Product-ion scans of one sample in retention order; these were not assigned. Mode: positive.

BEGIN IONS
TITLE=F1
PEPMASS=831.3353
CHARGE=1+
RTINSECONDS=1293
226.236 88
227.254 48
376.266 56
451.404 109
549.446 123
581.298 138
593.425 94
624.122 127
659.534 416
679.685 129
688.861 67
773.410 103
775.183 197
786.892 205
795.023 192
799.745 140
813.684 999
814.437 586
815.140 71
824.287 123
END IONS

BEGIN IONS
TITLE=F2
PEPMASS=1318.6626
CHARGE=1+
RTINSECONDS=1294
506.125 306
509.703 269
535.158 326
659.387 390
713.615 161
913.719 90
957.874 999
1036.932 590
1076.432 510
1160.904 146
1234.471 548
1255.491 518
1258.090 442
1269.536 556
1277.722 512
END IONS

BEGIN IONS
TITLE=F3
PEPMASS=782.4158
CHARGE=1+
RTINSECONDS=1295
330.390 75
426.321 56
462.351 166
464.357 108
474.152 68
477.110 69
498.409 51
517.375 64
526.038 38
546.361 153
577.197 73
588.288 100
599.519 56
651.722 88
659.356 199
660.438 260
677.898 43
684.601 123
695.552 105
699.581 397
700.282 294
710.394 190
715.075 55
722.326 999
723.534 234
724.139 113
726.291 114
736.671 60
738.243 428
738.896 157
739.763 71
740.727 44
746.476 83
764.509 283
767.517 95
773.208 88
END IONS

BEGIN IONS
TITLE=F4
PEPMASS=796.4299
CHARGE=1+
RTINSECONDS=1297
146.811 38
160.914 688
184.073 999
214.020 44
232.020 55
351.220 44
363.115 48
383.015 50
395.209 47
442.831 51
496.859 48
526.166 121
546.023 46
582.225 46
654.326 45
659.285 107
701.451 47
736.396 103
END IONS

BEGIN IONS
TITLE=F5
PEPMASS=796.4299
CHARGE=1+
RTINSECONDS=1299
312.305 36
366.410 67
453.013 55
511.000 57
526.288 28
531.377 36
545.281 40
561.111 83
622.365 27
645.355 30
656.246 106
657.407 48
659.366 155
660.410 53
661.486 31
675.744 34
676.594 49
684.763 32
692.386 26
697.397 96
700.115 50
711.034 51
715.238 77
720.775 82
735.348 28
736.555 126
737.483 182
739.226 53
742.374 25
752.624 60
753.626 54
774.955 48
778.443 184
779.329 59
784.692 51
796.433 999
END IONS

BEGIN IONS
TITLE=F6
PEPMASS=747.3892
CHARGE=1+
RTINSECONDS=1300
184.039 999
285.086 32
324.127 30
547.359 167
649.264 44
659.444 60
661.360 67
662.242 61
718.362 44
728.489 108
729.454 126
738.105 40
END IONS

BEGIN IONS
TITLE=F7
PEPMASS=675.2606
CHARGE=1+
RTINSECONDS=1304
184.013 140
381.072 48
454.307 37
484.371 49
511.133 42
526.248 31
538.582 76
541.160 35
570.416 38
574.496 30
589.907 33
596.311 89
612.342 39
616.000 75
617.011 76
618.152 44
619.349 999
620.142 57
630.608 42
632.018 48
633.342 36
656.243 40
657.358 222
658.131 44
666.368 33
END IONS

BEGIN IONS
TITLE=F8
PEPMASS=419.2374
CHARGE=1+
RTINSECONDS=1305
117.044 223
193.077 166
219.100 53
221.090 458
297.132 999
401.296 46
END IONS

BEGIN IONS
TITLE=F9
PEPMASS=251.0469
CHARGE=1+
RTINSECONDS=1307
113.066 73
117.082 42
121.148 52
123.089 147
135.114 77
139.144 32
145.094 36
147.141 42
151.181 39
155.004 39
175.026 574
179.191 72
187.188 67
191.202 156
192.224 55
193.219 56
194.000 62
195.128 60
205.152 75
207.171 36
209.164 61
215.074 70
223.205 82
233.171 999
234.049 79
END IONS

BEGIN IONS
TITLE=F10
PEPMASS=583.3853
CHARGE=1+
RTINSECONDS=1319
163.112 31
219.174 999
337.023 32
338.027 44
339.029 36
394.089 62
395.091 68
471.123 45
526.185 49
527.186 223
END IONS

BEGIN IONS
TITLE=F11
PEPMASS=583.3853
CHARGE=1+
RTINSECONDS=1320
203.173 31
219.098 999
520.233 38
523.215 39
526.230 131
527.197 496
528.233 30
565.257 52
END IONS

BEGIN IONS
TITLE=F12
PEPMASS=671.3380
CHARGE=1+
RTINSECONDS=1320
181.026 173
182.029 47
183.030 31
245.093 43
246.096 35
283.110 62
284.112 58
285.115 37
313.119 152
314.123 163
315.125 107
369.182 328
370.186 526
371.188 487
558.209 207
559.212 486
614.271 210
615.274 999
671.337 553
END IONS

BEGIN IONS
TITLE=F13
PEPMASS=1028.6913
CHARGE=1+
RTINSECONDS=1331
546.203 242
574.518 160
645.267 161
720.467 220
729.659 167
745.453 505
750.870 141
772.758 228
785.747 160
806.968 191
825.365 154
847.290 203
882.562 173
887.345 368
888.543 278
911.501 265
925.493 237
926.385 199
940.411 148
941.629 196
942.567 333
943.609 586
946.659 327
955.473 246
965.318 481
969.220 325
970.657 197
982.547 153
985.294 144
990.234 149
997.290 352
1008.003 140
1009.796 200
1010.595 999
1011.511 599
1017.050 167
END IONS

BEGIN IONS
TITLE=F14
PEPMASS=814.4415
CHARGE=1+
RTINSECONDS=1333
184.106 30
605.723 31
669.347 999
716.599 50
726.596 38
727.659 70
729.510 91
754.299 57
755.490 39
770.613 39
771.651 32
778.302 41
796.315 138
END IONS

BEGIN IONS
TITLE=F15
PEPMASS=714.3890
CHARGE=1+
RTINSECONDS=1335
181.025 32
184.073 55
283.108 45
283.262 80
313.120 98
369.182 505
557.205 269
613.267 999
669.330 995
END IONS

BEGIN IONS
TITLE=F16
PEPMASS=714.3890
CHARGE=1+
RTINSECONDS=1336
629.181 37
655.515 39
669.411 999
670.405 71
695.828 53
696.845 53
END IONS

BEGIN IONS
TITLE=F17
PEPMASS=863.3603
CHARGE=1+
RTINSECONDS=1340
194.946 108
478.161 53
501.453 31
655.702 52
662.572 34
669.452 999
678.876 30
701.832 30
759.520 34
765.785 68
775.423 110
776.672 271
778.204 56
802.569 48
804.518 164
805.527 47
819.808 32
840.624 34
845.355 333
846.330 78
END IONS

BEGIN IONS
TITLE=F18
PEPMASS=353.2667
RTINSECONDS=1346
83.110 62
95.056 55
97.101 78
109.142 186
123.133 291
127.058 41
135.022 59
137.121 362
151.081 519
153.181 56
165.102 386
176.142 52
179.162 96
191.046 155
193.169 377
197.184 54
207.224 112
225.195 46
227.251 66
233.258 100
237.016 85
239.254 69
247.199 88
251.283 121
275.305 188
279.256 84
291.326 275
293.169 421
295.311 243
308.288 41
310.146 49
317.309 369
321.306 102
333.071 43
334.034 45
335.304 999
END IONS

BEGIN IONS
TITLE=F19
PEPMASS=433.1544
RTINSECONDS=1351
98.984 999
208.953 216
210.950 289
244.997 33
320.919 49
322.915 39
377.091 75
433.153 131
END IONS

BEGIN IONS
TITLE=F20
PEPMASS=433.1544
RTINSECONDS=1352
208.875 83
210.869 86
318.964 129
320.882 999
321.974 37
322.864 824
377.071 945
415.319 75
416.262 31
END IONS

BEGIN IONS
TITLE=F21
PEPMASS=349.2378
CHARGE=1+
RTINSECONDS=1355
87.008 81
149.167 50
155.098 39
167.162 38
189.197 64
190.945 247
195.054 145
196.130 100
214.990 115
224.194 132
233.135 111
236.907 263
245.251 195
247.061 249
252.875 78
259.278 44
261.198 196
264.148 115
265.041 60
267.036 115
270.824 62
275.220 54
279.070 43
283.246 86
285.051 150
291.235 89
292.061 277
293.237 40
299.284 59
303.211 182
305.008 120
305.943 112
313.315 42
331.281 999
339.798 102
344.213 54
END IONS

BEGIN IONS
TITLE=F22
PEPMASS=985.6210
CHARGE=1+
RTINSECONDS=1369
443.311 47
461.291 89
504.328 999
505.072 55
863.632 161
924.592 573
925.562 33
941.609 31
942.630 46
967.750 80
END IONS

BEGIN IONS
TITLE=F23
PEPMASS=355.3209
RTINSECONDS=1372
127.086 53
194.944 48
255.133 60
266.987 999
267.803 129
269.066 73
281.214 33
286.177 33
289.198 31
295.109 621
296.068 115
299.212 48
309.283 62
311.104 40
313.256 56
323.097 35
325.326 63
327.384 76
337.268 213
337.946 34
339.072 56
END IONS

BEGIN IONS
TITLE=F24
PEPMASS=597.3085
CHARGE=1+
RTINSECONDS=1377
269.198 194
331.163 173
341.210 340
359.082 163
378.430 280
379.422 213
422.272 128
432.289 179
470.897 143
473.537 136
479.222 188
490.874 146
499.377 159
508.214 160
512.281 469
514.495 173
534.030 273
535.409 432
536.196 167
536.828 131
537.546 213
538.306 553
539.375 402
541.330 418
553.410 495
554.418 439
555.149 308
556.376 182
561.471 354
565.046 200
567.014 331
573.554 185
578.992 999
579.729 639
580.798 605
595.173 172
END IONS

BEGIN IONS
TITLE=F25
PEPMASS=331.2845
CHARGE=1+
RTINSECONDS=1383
107.958 34
174.976 39
185.049 31
191.149 48
203.107 46
235.238 39
253.039 108
255.014 86
267.004 43
271.324 100
285.207 88
287.192 57
313.169 999
314.131 33
END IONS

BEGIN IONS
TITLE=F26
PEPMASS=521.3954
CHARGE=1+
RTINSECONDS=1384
207.015 114
209.027 54
218.989 58
247.257 50
264.824 59
283.217 121
295.219 51
309.218 136
313.194 108
323.105 55
327.212 145
392.203 54
399.179 90
401.357 88
415.018 53
425.263 76
433.332 46
436.217 100
443.359 153
445.157 49
447.297 68
459.289 83
460.322 458
461.195 533
462.205 206
463.277 184
464.225 65
465.287 112
475.481 59
477.434 143
478.308 248
485.293 101
491.303 79
503.356 999
504.300 423
512.622 99
END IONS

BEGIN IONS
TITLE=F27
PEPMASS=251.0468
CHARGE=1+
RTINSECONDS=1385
105.113 66
117.039 105
123.064 196
131.074 32
137.025 171
141.039 44
143.972 49
151.001 78
153.141 66
163.192 108
164.959 44
173.150 86
174.987 361
178.090 54
179.228 42
191.113 289
194.084 39
195.079 62
205.083 191
215.241 367
223.210 106
231.055 31
232.056 53
233.191 999
236.150 188
END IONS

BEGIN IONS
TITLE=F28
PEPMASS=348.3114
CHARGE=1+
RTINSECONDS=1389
97.014 337
109.121 266
123.146 63
136.090 476
137.111 32
148.045 64
151.052 641
152.026 183
165.057 58
169.829 52
179.073 56
246.210 96
250.057 177
270.016 73
274.309 228
280.937 66
288.271 164
289.158 221
303.140 54
303.984 270
305.028 163
306.267 157
307.385 154
316.196 95
320.349 181
330.289 999
331.085 284
331.736 256
333.158 80
END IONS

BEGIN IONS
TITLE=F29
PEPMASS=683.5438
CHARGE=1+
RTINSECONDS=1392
315.017 45
337.028 43
369.293 96
371.245 133
381.025 37
427.187 66
451.327 52
483.189 41
537.586 49
561.479 57
563.601 98
564.696 67
571.310 126
585.429 95
587.307 53
593.326 50
598.476 41
609.596 56
610.465 58
620.362 101
621.552 59
622.247 102
623.366 134
625.202 45
626.476 96
627.282 999
628.433 131
629.139 47
639.468 152
640.446 57
651.381 75
655.384 54
665.402 334
666.156 55
668.484 38
673.955 114
END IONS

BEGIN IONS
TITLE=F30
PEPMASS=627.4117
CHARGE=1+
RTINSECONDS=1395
175.214 34
297.107 40
325.195 26
341.366 413
353.140 23
371.073 27
375.223 20
413.360 25
424.301 42
451.128 28
452.724 21
486.686 53
509.354 24
526.349 30
540.842 29
542.628 86
543.342 27
547.413 26
552.091 41
553.578 22
554.796 21
565.441 21
566.374 70
567.577 57
568.450 26
569.279 24
571.180 58
573.403 38
579.259 38
581.577 27
583.326 48
584.980 105
591.341 103
609.255 350
610.330 79
627.409 999
END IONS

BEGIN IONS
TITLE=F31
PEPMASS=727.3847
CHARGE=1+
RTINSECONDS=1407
335.152 46
401.005 39
445.263 54
460.169 79
461.356 48
471.206 47
489.132 55
529.953 49
542.546 75
604.049 40
605.181 60
606.753 44
607.454 61
624.610 46
628.587 135
629.665 94
640.359 40
642.076 70
643.135 51
647.804 64
653.113 56
663.226 83
665.000 119
667.391 348
669.081 736
669.793 43
671.460 42
683.354 86
684.609 61
697.114 76
705.141 53
708.803 340
709.542 165
710.465 97
712.221 97
727.383 999
END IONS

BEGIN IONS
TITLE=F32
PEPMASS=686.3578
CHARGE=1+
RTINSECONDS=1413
297.282 121
309.211 66
320.069 66
366.211 80
399.356 89
431.015 70
458.452 85
468.215 181
496.248 999
497.471 553
498.288 88
513.306 75
530.914 116
551.376 91
556.498 76
559.426 87
565.509 135
567.617 75
587.716 74
599.634 152
601.407 90
602.113 109
623.548 163
625.369 148
627.106 203
627.719 163
640.268 64
642.462 130
656.281 97
657.328 119
658.134 194
666.278 67
668.078 734
668.812 70
669.614 231
677.288 150
END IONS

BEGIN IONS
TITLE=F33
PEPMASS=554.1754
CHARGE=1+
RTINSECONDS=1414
296.174 41
492.291 34
494.351 32
535.371 56
536.368 161
537.446 999
END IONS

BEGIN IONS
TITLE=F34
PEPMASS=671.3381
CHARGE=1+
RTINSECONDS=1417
181.026 166
182.029 57
245.093 44
246.097 32
283.109 68
284.112 64
285.115 31
313.119 131
314.123 165
315.125 104
369.182 326
370.186 599
371.188 487
557.204 31
558.209 211
559.212 487
614.271 238
615.273 999
671.331 496
END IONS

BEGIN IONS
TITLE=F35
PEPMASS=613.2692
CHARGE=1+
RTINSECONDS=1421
181.026 110
189.031 55
227.046 61
245.093 88
283.109 139
297.125 33
313.120 999
369.182 323
501.143 84
557.205 679
613.269 256
END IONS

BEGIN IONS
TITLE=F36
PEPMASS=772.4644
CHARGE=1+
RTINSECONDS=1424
184.098 999
271.266 46
274.221 41
359.399 58
370.449 48
398.476 71
413.380 61
433.044 57
434.103 58
472.276 48
504.600 53
516.131 128
516.898 65
554.269 220
582.482 62
628.480 60
645.555 58
646.345 87
656.871 53
667.356 76
673.573 79
682.523 44
685.116 115
685.850 44
712.455 154
713.528 333
714.526 172
716.252 182
716.887 39
727.367 48
728.620 131
736.094 96
740.737 102
754.409 614
755.537 614
757.701 196
END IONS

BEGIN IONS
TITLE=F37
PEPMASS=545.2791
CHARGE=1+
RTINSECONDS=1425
289.002 68
435.183 999
436.246 41
445.350 33
485.339 70
486.391 115
487.178 122
489.303 124
502.419 47
509.273 35
514.311 38
527.329 344
528.319 169
END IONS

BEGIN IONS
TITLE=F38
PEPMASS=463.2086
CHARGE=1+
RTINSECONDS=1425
207.975 32
208.984 45
223.978 142
224.979 999
459.177 66
461.193 238
463.208 454
END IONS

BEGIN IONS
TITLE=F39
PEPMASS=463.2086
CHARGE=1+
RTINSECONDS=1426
235.257 44
319.201 38
375.281 52
403.235 114
405.399 43
407.158 115
415.031 41
420.370 49
427.365 65
443.201 82
445.245 397
446.160 70
458.434 46
460.184 104
461.161 999
END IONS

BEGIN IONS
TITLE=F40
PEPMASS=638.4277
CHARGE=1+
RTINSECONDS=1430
116.070 44
117.072 35
125.095 43
147.853 38
171.101 44
184.073 197
185.076 72
189.973 31
257.057 32
283.264 35
300.101 32
301.211 545
338.025 68
380.315 254
393.087 57
394.090 132
395.088 86
439.394 47
460.107 34
470.119 51
481.321 32
493.748 36
497.229 32
526.182 159
527.186 387
539.384 34
582.242 203
583.247 999
END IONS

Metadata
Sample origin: Homo sapiens
Instrument: LTQ Orbitrap Velos
Treatment: pandemic H1N1 influenza virus (Cal04)
Method: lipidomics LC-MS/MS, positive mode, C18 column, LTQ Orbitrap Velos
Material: cultured lung cells, lipid extract
Extract: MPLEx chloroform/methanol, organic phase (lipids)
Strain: Calu-3
Time: 7 h
Dataset: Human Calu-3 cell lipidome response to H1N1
